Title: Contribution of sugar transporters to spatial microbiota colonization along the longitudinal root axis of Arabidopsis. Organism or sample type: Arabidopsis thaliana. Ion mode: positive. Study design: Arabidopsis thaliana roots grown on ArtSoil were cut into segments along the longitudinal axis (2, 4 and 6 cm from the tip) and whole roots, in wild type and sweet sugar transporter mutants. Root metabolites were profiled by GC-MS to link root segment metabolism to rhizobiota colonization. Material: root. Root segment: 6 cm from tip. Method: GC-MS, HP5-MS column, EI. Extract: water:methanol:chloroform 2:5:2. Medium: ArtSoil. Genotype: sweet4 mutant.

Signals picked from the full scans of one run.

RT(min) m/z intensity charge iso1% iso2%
5.15 191.1 1.1e4 - - -
5.15 160.0 2.1e3 - - -
5.15 144.0 1.8e3 - - -
5.16 129.0 1.9e3 - - -
5.16 102.0 5.0e3 - - -
5.16 100.0 1.1e4 - - -
5.16 99.0 7.2e3 - - -
5.16 141.0 6.2e3 - - -
5.16 157.0 5.8e3 - - -
5.16 111.0 4.8e3 - - -
5.16 156.0 3.7e3 - - -
5.16 139.0 3.7e3 - - -
5.16 68.0 1.6e3 - - -
5.16 137.0 1.2e4 - - -
5.16 208.0 9.7e3 1 23 8
5.16 81.0 8.3e3 - - -
5.16 121.0 5.7e3 1 12 -
5.16 115.0 5.6e3 - - -
5.16 122.9 2.4e3 - - -
5.16 159.0 1.7e3 - - -
5.17 237.0 1.5e3 - - -
5.18 98.1 5.5e3 - - -
5.22 142.1 2.3e3 - - -
5.23 221.0 2.7e3 - - -
5.23 235.0 1.8e3 - - -
5.25 223.0 1.7e3 - - -
5.27 173.0 3.7e3 - - -
5.28 178.0 1.4e3 - - -
5.28 105.0 5.7e3 - - -
5.30 85.1 1.0e4 - - -
5.30 205.0 1.5e3 - - -
5.33 189.0 2.3e3 - - -
5.33 204.1 4.6e3 - - -
5.34 129.0 1.9e3 - - -
5.34 159.1 1.1e4 1 20 -
5.35 136.0 1.1e4 - - -
5.35 90.0 1.0e4 - - -
5.35 97.0 4.6e3 - - -
5.35 92.0 3.4e3 - - -
5.35 116.0 3.1e3 - - -
